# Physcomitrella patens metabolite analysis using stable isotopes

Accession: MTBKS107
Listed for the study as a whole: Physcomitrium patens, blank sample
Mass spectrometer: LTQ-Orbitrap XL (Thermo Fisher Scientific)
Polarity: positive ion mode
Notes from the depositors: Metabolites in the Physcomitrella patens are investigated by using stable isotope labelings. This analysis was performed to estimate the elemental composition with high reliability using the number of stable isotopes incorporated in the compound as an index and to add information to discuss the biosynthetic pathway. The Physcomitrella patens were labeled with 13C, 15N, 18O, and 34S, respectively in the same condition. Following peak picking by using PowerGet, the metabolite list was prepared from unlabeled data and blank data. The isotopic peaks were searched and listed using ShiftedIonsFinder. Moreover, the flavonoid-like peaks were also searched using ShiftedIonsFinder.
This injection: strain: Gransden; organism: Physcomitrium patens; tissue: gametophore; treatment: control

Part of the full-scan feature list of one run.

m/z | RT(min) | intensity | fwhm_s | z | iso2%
231.050 | 18.06 | 7.1e4 | 12 | - | -
204.144 | 18.06 | 6.3e4 | 10 | 2 | -
531.134 | 18.06 | 6.3e4 | 12 | 1 | -
367.160 | 18.06 | 5.7e4 | 12 | 1 | -
398.166 | 18.06 | 5.0e4 | 28 | - | -
355.169 | 18.06 | 4.9e4 | 10 | - | -
395.097 | 18.06 | 4.1e4 | 10 | 1 | -
495.113 | 18.06 | 4.1e4 | 10 | - | -
377.641 | 18.06 | 4.0e4 | 12 | 2 | -
482.038 | 18.06 | 2.4e4 | 12 | - | -
418.134 | 18.06 | 2.4e4 | 12 | - | -
377.087 | 18.06 | 2.2e4 | 10 | - | -
464.140 | 18.10 | 1.4e5 | 11 | 1 | -
351.071 | 18.10 | 1.3e5 | 12 | 1 | -
369.082 | 18.10 | 8.1e4 | 12 | 1 | -
384.186 | 18.10 | 5.1e4 | 12 | 1 | -
349.149 | 18.10 | 4.8e4 | 12 | - | -
300.199 | 18.10 | 4.8e4 | 11 | 2 | -
270.191 | 18.10 | 3.5e4 | 14 | - | -
292.192 | 18.10 | 3.2e4 | 16 | 2 | -
362.207 | 18.10 | 3.1e4 | 9 | - | -
702.188 | 18.10 | 2.6e4 | 9 | - | -
292.443 | 18.10 | 2.2e4 | 16 | - | -
447.113 | 18.10 | 2.1e4 | 11 | - | -
599.390 | 18.10 | 2.1e4 | 11 | 1 | -
464.166 | 18.10 | 1.9e4 | 12 | - | -
427.157 | 18.13 | 1.6e5 | 11 | 1 | -
316.103 | 18.13 | 1.5e5 | 11 | 1 | -
397.993 | 18.13 | 1.1e5 | 14 | 1 | -
369.040 | 18.13 | 7.0e4 | 14 | 1 | -
281.066 | 18.13 | 6.5e4 | 11 | 1 | -
360.129 | 18.13 | 6.2e4 | 11 | 1 | -
394.022 | 18.13 | 5.0e4 | 14 | 1 | 11
181.050 | 18.13 | 4.0e4 | 9 | - | -
912.240 | 18.13 | 3.9e4 | 9 | - | -
650.056 | 18.13 | 3.9e4 | 9 | - | -
231.990 | 18.13 | 3.5e4 | 14 | - | -
253.165 | 18.13 | 3.4e4 | 16 | 1 | -
651.065 | 18.13 | 3.3e4 | 9 | 1 | -
210.042 | 18.13 | 3.0e4 | 9 | - | -
621.103 | 18.13 | 2.7e4 | 9 | 1 | -
294.101 | 18.17 | 3.1e4 | 9 | - | -
251.096 | 18.17 | 2.1e4 | 9 | - | -
408.177 | 18.17 | 1.9e4 | 12 | - | -
344.228 | 18.25 | 1.2e5 | 11 | 1 | -
273.217 | 18.25 | 4.6e4 | 11 | - | -
327.201 | 18.25 | 3.7e4 | 9 | - | -
294.861 | 18.29 | 1.4e5 | 9 | 3 | -
411.186 | 18.29 | 1.3e5 | 11 | 1 | -
738.280 | 18.29 | 7.3e4 | 15 | 1 | 7
441.788 | 18.29 | 4.3e4 | 11 | 2 | -
371.641 | 18.29 | 4.1e4 | 14 | 2 | -
245.186 | 18.29 | 3.1e4 | 11 | - | -
418.171 | 18.29 | 2.7e4 | 14 | 1 | -
385.113 | 18.29 | 2.6e4 | 11 | - | -
882.568 | 18.29 | 1.9e4 | 11 | 1 | -
337.092 | 18.33 | 1.4e5 | 10 | 1 | -
467.051 | 18.33 | 1.1e5 | 8 | 1 | 7
319.081 | 18.33 | 1.0e5 | 10 | 1 | -
762.245 | 18.33 | 9.7e4 | 10 | 1 | -
206.661 | 18.33 | 7.6e4 | 7 | 2 | -
206.653 | 18.33 | 7.1e4 | 7 | - | -
420.150 | 18.33 | 4.7e4 | 11 | 1 | -
226.547 | 18.33 | 3.9e4 | 10 | - | -
233.081 | 18.33 | 3.6e4 | 10 | - | -
301.071 | 18.33 | 3.3e4 | 10 | - | -
411.069 | 18.33 | 2.7e4 | 12 | 1 | -
191.070 | 18.33 | 2.5e4 | 10 | - | -
206.664 | 18.33 | 2.5e4 | 11 | 2 | -
412.319 | 18.33 | 2.2e4 | 11 | - | -
397.071 | 18.33 | 2.1e4 | 10 | - | -
234.533 | 18.33 | 2.0e4 | 10 | - | -
392.710 | 18.36 | 9.1e4 | 7 | 2 | -
208.655 | 18.36 | 8.9e4 | 11 | 2 | -
130.065 | 18.36 | 4.6e4 | 9 | - | -
395.095 | 18.36 | 2.5e4 | 12 | 1 | -
224.176 | 18.36 | 2.5e4 | 9 | - | -
207.658 | 18.36 | 2.1e4 | 9 | - | -
126.103 | 18.36 | 2.0e4 | 9 | - | -
387.129 | 18.38 | 6.1e4 | 9 | 1 | -
283.155 | 18.38 | 4.3e4 | 9 | 1 | -
353.234 | 18.38 | 3.6e4 | 11 | 1 | -
206.663 | 18.38 | 3.5e4 | 13 | 2 | -
206.650 | 18.38 | 3.4e4 | 7 | 2 | -
222.652 | 18.38 | 2.7e4 | 9 | 2 | -
369.118 | 18.38 | 2.4e4 | 9 | - | -
404.155 | 18.41 | 1.5e5 | 7 | 1 | -
416.302 | 18.41 | 6.3e4 | 11 | 1 | -
412.296 | 18.41 | 2.5e4 | 11 | - | -
412.325 | 18.41 | 1.9e4 | 16 | 1 | -
464.166 | 18.48 | 3.1e4 | 8 | 1 | -
165.055 | 18.52 | 4.4e4 | 9 | - | -
309.097 | 18.52 | 2.2e4 | 9 | - | -
327.107 | 18.52 | 1.9e4 | 9 | - | -
423.143 | 18.52 | 1.9e4 | 11 | - | -
428.176 | 18.55 | 3.4e4 | 10 | - | -
534.212 | 18.55 | 3.1e4 | 17 | - | -
434.129 | 18.55 | 2.8e4 | 11 | - | -
578.227 | 18.59 | 2.4e4 | 10 | 1 | -
158.003 | 18.62 | 1.7e5 | 15 | - | -
408.177 | 18.62 | 4.2e4 | 10 | 1 | -
294.101 | 18.62 | 3.9e4 | 8 | - | -
401.108 | 18.65 | 1.7e5 | 8 | 1 | -
130.159 | 18.65 | 1.4e5 | 8 | - | -
492.186 | 18.65 | 7.4e4 | 15 | 2 | -
383.097 | 18.65 | 4.8e4 | 8 | 1 | -
553.214 | 18.65 | 3.2e4 | 10 | 1 | -
599.390 | 18.69 | 6.8e4 | 13 | 1 | -
310.092 | 18.69 | 2.9e4 | 11 | - | -
572.255 | 18.69 | 2.2e4 | 11 | 1 | -
373.296 | 18.72 | 1.5e5 | 14 | 1 | -
424.171 | 18.72 | 1.0e5 | 11 | 1 | -
738.280 | 18.72 | 7.8e4 | 13 | 1 | 7
259.202 | 18.72 | 5.3e4 | 11 | - | -
508.312 | 18.76 | 1.4e5 | 9 | 1 | -
187.653 | 18.76 | 4.6e4 | 14 | - | -
377.641 | 18.76 | 4.6e4 | 22 | 2 | -
772.286 | 18.76 | 2.1e4 | 32 | 1 | -
411.150 | 18.80 | 7.1e4 | 12 | 1 | -
307.175 | 18.80 | 3.0e4 | 10 | - | -
770.270 | 18.80 | 2.1e4 | 12 | - | -
195.088 | 18.84 | 9.3e4 | 562 | - | -
396.190 | 18.84 | 4.4e4 | 15 | 2 | -
376.223 | 18.84 | 3.9e4 | 10 | - | -
398.166 | 18.84 | 2.4e4 | 12 | - | -
423.143 | 18.88 | 2.0e4 | 10 | - | -
337.212 | 18.93 | 1.6e5 | 10 | 1 | -
379.151 | 18.93 | 1.2e5 | 28 | - | -
396.150 | 18.93 | 1.9e4 | 10 | - | -
114.091 | 18.97 | 2.8e4 | 13 | - | -
158.003 | 19.01 | 1.7e5 | 67 | - | -
102.091 | 19.01 | 8.6e4 | 120 | - | -
388.254 | 19.01 | 8.2e4 | 10 | 1 | -
443.170 | 19.01 | 7.5e4 | 10 | 2 | -
245.186 | 19.01 | 2.6e4 | 10 | - | -
171.149 | 19.05 | 1.4e5 | 75 | - | -
531.134 | 19.05 | 7.0e4 | 13 | 1 | -
451.168 | 19.05 | 6.6e4 | 20 | 2 | -
406.747 | 19.05 | 6.4e4 | 10 | 2 | -
438.197 | 19.05 | 4.6e4 | 13 | 1 | -
515.689 | 19.05 | 3.0e4 | 13 | 2 | -
507.692 | 19.05 | 2.2e4 | 10 | 2 | -
314.217 | 19.05 | 2.2e4 | 15 | 1 | -
403.160 | 19.05 | 1.9e4 | 10 | - | -
374.145 | 19.10 | 1.7e5 | 10 | 1 | -
404.155 | 19.10 | 1.3e5 | 10 | 1 | -
548.161 | 19.10 | 9.7e4 | 10 | 1 | -
410.166 | 19.10 | 7.3e4 | 10 | 1 | -
436.342 | 19.10 | 4.8e4 | 87 | 1 | -
398.166 | 19.10 | 3.6e4 | 10 | - | -
305.189 | 19.10 | 3.5e4 | 10 | 1 | -
438.151 | 19.10 | 3.3e4 | 10 | - | -
167.013 | 19.10 | 2.6e4 | 13 | - | -
174.112 | 19.10 | 2.0e4 | 13 | - | -
372.093 | 19.14 | 1.3e5 | 18 | 1 | -
382.161 | 19.14 | 9.4e4 | 10 | 1 | -
328.103 | 19.14 | 7.8e4 | 13 | 1 | -
236.095 | 19.14 | 1.9e4 | 10 | - | -
217.097 | 19.18 | 1.3e5 | 10 | 1 | -
147.044 | 19.18 | 6.0e4 | 13 | - | -
358.197 | 19.18 | 3.5e4 | 13 | - | -
355.066 | 19.18 | 3.3e4 | 13 | - | -
690.217 | 19.26 | 2.6e4 | 13 | 1 | -
510.172 | 19.26 | 1.9e4 | 10 | - | -
481.229 | 19.35 | 2.3e4 | 10 | - | -
315.182 | 19.35 | 2.2e4 | 10 | - | -
515.689 | 19.35 | 2.2e4 | 13 | - | -
384.186 | 19.39 | 6.1e4 | 10 | - | -
385.317 | 19.39 | 5.6e4 | 10 | 1 | -
446.129 | 19.39 | 5.2e4 | 10 | - | -
411.092 | 19.39 | 4.5e4 | 10 | - | -
338.145 | 19.39 | 4.2e4 | 10 | - | -
367.160 | 19.39 | 2.9e4 | 10 | - | -
160.133 | 19.39 | 2.5e4 | 10 | - | -
113.964 | 19.39 | 1.9e4 | 188 | - | -
249.061 | 19.39 | 1.9e4 | 17 | - | -
548.161 | 19.43 | 4.0e4 | 10 | 1 | -
620.209 | 19.43 | 3.4e4 | 10 | 1 | -
112.018 | 19.43 | 3.1e4 | 10 | - | -
885.334 | 19.48 | 2.2e4 | 35 | 1 | -
970.116 | 19.48 | 1.9e4 | 12 | 1 | -
783.068 | 19.48 | 1.9e4 | 12 | 1 | -
507.692 | 19.52 | 6.1e4 | 12 | 2 | -
362.207 | 19.52 | 5.3e4 | 12 | 1 | -
408.177 | 19.52 | 4.1e4 | 14 | 1 | -
338.135 | 19.52 | 2.1e4 | 9 | - | -
443.170 | 19.55 | 1.5e5 | 12 | 2 | -
333.097 | 19.55 | 1.5e5 | 9 | 1 | -
369.118 | 19.55 | 8.3e4 | 11 | 1 | -
351.107 | 19.55 | 6.2e4 | 11 | - | -
390.140 | 19.55 | 5.8e4 | 9 | - | -
373.113 | 19.55 | 3.1e4 | 9 | - | -
410.166 | 19.55 | 2.6e4 | 14 | 1 | -
387.129 | 19.55 | 2.4e4 | 9 | - | -
409.111 | 19.55 | 2.0e4 | 9 | - | -
592.225 | 19.55 | 1.9e4 | 9 | - | -
273.223 | 19.59 | 9.7e4 | 8 | 1 | 47
394.180 | 19.59 | 7.4e4 | 16 | 1 | -
245.186 | 19.59 | 3.2e4 | 9 | - | -
273.202 | 19.63 | 6.6e4 | 6 | - | -
273.233 | 19.63 | 5.5e4 | 8 | - | -
273.231 | 19.63 | 5.1e4 | 11 | 1 | -
273.207 | 19.63 | 4.0e4 | 15 | - | -
273.246 | 19.63 | 3.2e4 | 8 | - | -
273.240 | 19.63 | 3.0e4 | 11 | 2 | -
273.204 | 19.63 | 2.8e4 | 13 | - | -
273.244 | 19.63 | 2.8e4 | 8 | 2 | -
273.192 | 19.63 | 2.5e4 | 13 | - | -
273.184 | 19.63 | 1.9e4 | 8 | - | -
378.202 | 19.66 | 1.8e5 | 11 | 1 | -
545.427 | 19.66 | 1.2e5 | 11 | 1 | -
463.182 | 19.66 | 1.0e5 | 11 | 1 | -
102.091 | 19.66 | 9.5e4 | 50 | - | -
274.216 | 19.66 | 8.4e4 | 11 | - | -
432.280 | 19.66 | 8.3e4 | 11 | 1 | -
436.171 | 19.66 | 3.7e4 | 11 | - | -
251.139 | 19.66 | 2.0e4 | 8 | - | -
260.258 | 19.69 | 8.1e4 | 15 | 1 | -
273.228 | 19.69 | 2.7e4 | 9 | - | -
259.202 | 19.73 | 1.8e5 | 11 | 1 | -
258.243 | 19.73 | 5.1e4 | 13 | 1 | -
110.020 | 19.77 | 7.2e4 | 169 | - | -
412.181 | 19.77 | 3.2e4 | 28 | 1 | -
513.124 | 19.81 | 1.1e5 | 9 | 1 | -
574.271 | 19.81 | 4.2e4 | 9 | 1 | -
413.755 | 19.81 | 3.6e4 | 9 | 2 | -
423.143 | 19.81 | 2.0e4 | 9 | - | -
557.244 | 19.81 | 2.0e4 | 9 | 1 | -
538.213 | 19.89 | 3.6e4 | 12 | 1 | -
448.145 | 19.89 | 3.4e4 | 12 | - | -
267.180 | 19.89 | 2.8e4 | 17 | - | -
284.207 | 19.89 | 2.6e4 | 17 | 1 | -
147.044 | 19.93 | 6.0e4 | 10 | - | -
372.286 | 19.93 | 2.2e4 | 10 | - | -
294.097 | 19.93 | 2.1e4 | 12 | - | -
158.003 | 19.97 | 1.6e5 | 34 | - | -
299.076 | 19.97 | 1.3e5 | 15 | 1 | -
462.187 | 19.97 | 9.6e4 | 10 | 1 | -
413.108 | 19.97 | 9.1e4 | 10 | 1 | -
163.039 | 19.97 | 7.9e4 | 12 | - | -
450.343 | 19.97 | 4.0e4 | 15 | 1 | -
472.208 | 19.97 | 2.9e4 | 7 | - | -
444.177 | 19.97 | 2.5e4 | 10 | - | -
232.118 | 19.97 | 2.0e4 | 12 | - | -
822.246 | 20.01 | 5.2e4 | 12 | 1 | 7
334.176 | 20.01 | 2.3e4 | 10 | - | -
346.132 | 20.01 | 2.1e4 | 17 | - | -
560.247 | 20.01 | 2.0e4 | 22 | 1 | -
363.165 | 20.05 | 5.9e4 | 9 | - | -
249.061 | 20.05 | 5.3e4 | 12 | - | -
398.202 | 20.05 | 4.1e4 | 12 | 1 | -
381.176 | 20.05 | 3.9e4 | 12 | 1 | -
478.182 | 20.05 | 2.8e4 | 12 | - | -
392.182 | 20.05 | 2.6e4 | 12 | - | -
368.642 | 20.05 | 1.9e4 | 7 | - | -
340.160 | 20.09 | 1.0e5 | 12 | 1 | -
434.166 | 20.09 | 3.6e4 | 9 | 1 | -
381.998 | 20.13 | 5.4e4 | 12 | 1 | -
300.108 | 20.13 | 3.9e4 | 19 | 1 | -
446.129 | 20.13 | 3.5e4 | 12 | - | -
480.162 | 20.13 | 2.8e4 | 10 | - | -
238.201 | 20.13 | 2.4e4 | 32 | - | -
411.092 | 20.13 | 2.2e4 | 12 | - | -
260.258 | 20.17 | 1.0e5 | 15 | 1 | -
391.160 | 20.17 | 7.4e4 | 10 | 1 | -
332.872 | 20.17 | 6.6e4 | 12 | 3 | -
193.143 | 20.17 | 6.1e4 | 32 | 1 | -
408.186 | 20.17 | 4.9e4 | 12 | 1 | -
391.531 | 20.17 | 2.8e4 | 10 | 3 | -
210.170 | 20.17 | 2.4e4 | 32 | - | -
507.692 | 20.17 | 2.1e4 | 22 | 2 | -
280.121 | 20.21 | 1.4e5 | 10 | 1 | -
476.307 | 20.21 | 8.0e4 | 10 | 1 | -
400.124 | 20.25 | 1.2e5 | 10 | 1 | -
434.129 | 20.25 | 3.6e4 | 10 | - | -
491.212 | 20.25 | 3.2e4 | 10 | - | -
443.672 | 20.25 | 3.0e4 | 24 | - | -
508.239 | 20.25 | 2.3e4 | 15 | 1 | -
147.138 | 20.30 | 1.1e5 | 7 | 1 | -
443.118 | 20.30 | 2.5e4 | 10 | - | -
281.159 | 20.30 | 2.2e4 | 10 | - | -
460.145 | 20.34 | 6.5e4 | 10 | - | -
348.192 | 20.34 | 4.6e4 | 10 | - | -
275.160 | 20.34 | 3.3e4 | 12 | - | -
425.108 | 20.34 | 2.7e4 | 10 | - | -
258.243 | 20.34 | 2.6e4 | 10 | - | -
112.018 | 20.34 | 2.1e4 | 27 | - | -
326.217 | 20.38 | 1.3e5 | 12 | 1 | -
390.140 | 20.38 | 8.8e4 | 10 | 1 | -
430.134 | 20.38 | 5.1e4 | 10 | 1 | -
822.246 | 20.38 | 4.1e4 | 15 | 1 | -
129.127 | 20.38 | 3.9e4 | 12 | - | -
468.161 | 20.46 | 1.9e5 | 11 | 1 | -
171.149 | 20.46 | 1.5e5 | 29 | - | -
436.171 | 20.46 | 9.7e4 | 9 | 1 | -
443.170 | 20.46 | 5.5e4 | 24 | - | -
742.503 | 20.46 | 4.0e4 | 11 | - | -
885.333 | 20.46 | 3.8e4 | 26 | 1 | -
742.102 | 20.46 | 3.6e4 | 11 | 1 | -
742.303 | 20.46 | 3.1e4 | 11 | 1 | -
287.225 | 20.46 | 2.7e4 | 9 | - | -
384.186 | 20.46 | 2.5e4 | 11 | - | -
741.902 | 20.46 | 2.4e4 | 11 | 1 | -
927.376 | 20.46 | 2.1e4 | 11 | 2 | -
356.191 | 20.46 | 2.1e4 | 12 | - | -
548.227 | 20.50 | 1.2e5 | 16 | 1 | 4
346.132 | 20.50 | 9.6e4 | 14 | 1 | -
350.207 | 20.50 | 9.6e4 | 11 | 1 | -
198.149 | 20.50 | 5.3e4 | 9 | - | -
416.228 | 20.50 | 3.7e4 | 9 | - | -
474.161 | 20.50 | 3.5e4 | 11 | - | -
403.198 | 20.50 | 2.8e4 | 16 | 2 | -
280.121 | 20.50 | 2.7e4 | 11 | - | -
742.703 | 20.50 | 2.5e4 | 11 | - | -
386.647 | 20.50 | 2.2e4 | 16 | - | -
288.231 | 20.50 | 2.1e4 | 9 | - | -
307.175 | 20.53 | 7.6e4 | 11 | - | -
324.202 | 20.53 | 3.8e4 | 11 | - | -
398.166 | 20.53 | 2.3e4 | 9 | - | -
352.233 | 20.57 | 5.6e4 | 9 | - | -
844.307 | 20.57 | 2.1e4 | 16 | 1 | -
274.238 | 20.61 | 1.2e5 | 12 | 1 | -
424.181 | 20.65 | 1.7e5 | 10 | 1 | -
158.003 | 20.65 | 1.5e5 | 24 | - | -
171.149 | 20.65 | 1.4e5 | 19 | 1 | -
294.097 | 20.65 | 5.8e4 | 12 | 1 | -
389.144 | 20.65 | 5.4e4 | 10 | 1 | -
516.201 | 20.65 | 2.4e4 | 23 | 1 | -
376.223 | 20.69 | 1.2e5 | 17 | 1 | -
492.244 | 20.69 | 7.4e4 | 10 | 1 | -
520.333 | 20.69 | 5.8e4 | 12 | 1 | -
457.207 | 20.69 | 5.7e4 | 10 | 1 | -
506.217 | 20.69 | 5.6e4 | 14 | 1 | -
522.182 | 20.69 | 3.7e4 | 10 | - | -
669.277 | 20.69 | 3.5e4 | 12 | 1 | -
332.197 | 20.69 | 3.2e4 | 10 | - | -
328.233 | 20.69 | 2.3e4 | 17 | 1 | -
439.196 | 20.69 | 2.0e4 | 10 | - | -
560.247 | 20.69 | 2.0e4 | 12 | 1 | -
186.956 | 20.73 | 1.8e5 | 19 | 1 | -
231.050 | 20.73 | 1.3e5 | 12 | 1 | -
305.123 | 20.73 | 1.3e5 | 10 | 1 | -
332.153 | 20.73 | 7.7e4 | 12 | 1 | -
289.176 | 20.73 | 6.7e4 | 12 | 1 | -
287.113 | 20.73 | 5.6e4 | 10 | - | -
127.039 | 20.73 | 4.7e4 | 12 | - | -
416.228 | 20.73 | 4.0e4 | 10 | - | -
432.150 | 20.73 | 3.2e4 | 10 | - | -
209.543 | 20.73 | 3.1e4 | 12 | - | -
662.287 | 20.73 | 3.0e4 | 10 | - | -
417.072 | 20.73 | 2.8e4 | 12 | - | -
368.192 | 20.73 | 2.3e4 | 10 | - | -
397.113 | 20.73 | 2.0e4 | 12 | - | -
345.116 | 20.73 | 1.9e4 | 12 | - | -
201.557 | 20.73 | 1.9e4 | 10 | - | -
262.129 | 20.77 | 4.0e4 | 12 | - | -
438.233 | 20.77 | 2.1e4 | 14 | 1 | -
415.157 | 20.77 | 2.1e4 | 14 | - | -
390.202 | 20.77 | 1.9e4 | 7 | - | -
307.175 | 20.81 | 1.4e5 | 10 | 1 | -
199.988 | 20.81 | 1.2e5 | 17 | 1 | -
227.983 | 20.81 | 1.2e5 | 14 | - | -
357.154 | 20.81 | 9.3e4 | 14 | 1 | -
111.020 | 20.81 | 9.1e4 | 10 | - | -
352.233 | 20.81 | 8.2e4 | 12 | 1 | -
260.258 | 20.81 | 5.5e4 | 19 | 1 | -
145.122 | 20.81 | 5.3e4 | 10 | - | -
324.202 | 20.81 | 4.4e4 | 10 | 1 | -
446.087 | 20.81 | 4.3e4 | 10 | - | -
112.018 | 20.81 | 3.6e4 | 10 | - | -
339.144 | 20.81 | 3.4e4 | 17 | 1 | -
447.095 | 20.81 | 2.2e4 | 12 | - | -
338.217 | 20.81 | 2.0e4 | 12 | - | -
184.961 | 20.81 | 1.9e4 | 10 | - | -
621.255 | 20.85 | 3.6e4 | 12 | 1 | -
249.061 | 20.89 | 1.5e5 | 19 | 1 | -
352.160 | 20.89 | 1.0e5 | 10 | 1 | -
420.150 | 20.89 | 2.0e4 | 10 | - | -
461.195 | 20.93 | 7.8e4 | 16 | 1 | -
702.224 | 20.93 | 5.4e4 | 10 | - | -
145.050 | 20.93 | 3.5e4 | 12 | - | -
504.201 | 20.93 | 3.3e4 | 17 | 1 | -
438.048 | 20.93 | 1.9e4 | 10 | - | -
466.182 | 20.97 | 2.4e4 | 12 | - | -
475.175 | 20.97 | 2.3e4 | 15 | - | -
429.176 | 21.01 | 7.8e4 | 11 | 1 | -
424.668 | 21.01 | 4.0e4 | 9 | 2 | -
459.222 | 21.01 | 3.6e4 | 11 | - | -
516.201 | 21.05 | 2.1e4 | 13 | - | -
460.145 | 21.08 | 1.9e5 | 8 | 1 | -
102.091 | 21.08 | 1.1e5 | 76 | - | -
409.164 | 21.08 | 8.2e4 | 10 | 1 | -
287.263 | 21.08 | 7.7e4 | 14 | 1 | -
386.646 | 21.08 | 7.6e4 | 12 | 2 | -
425.108 | 21.08 | 5.5e4 | 10 | 1 | -
443.119 | 21.08 | 4.5e4 | 8 | - | -
660.271 | 21.08 | 4.2e4 | 10 | 1 | -
522.182 | 21.08 | 2.8e4 | 10 | - | -
287.194 | 21.08 | 2.7e4 | 16 | 2 | -
287.153 | 21.08 | 2.7e4 | 12 | - | -
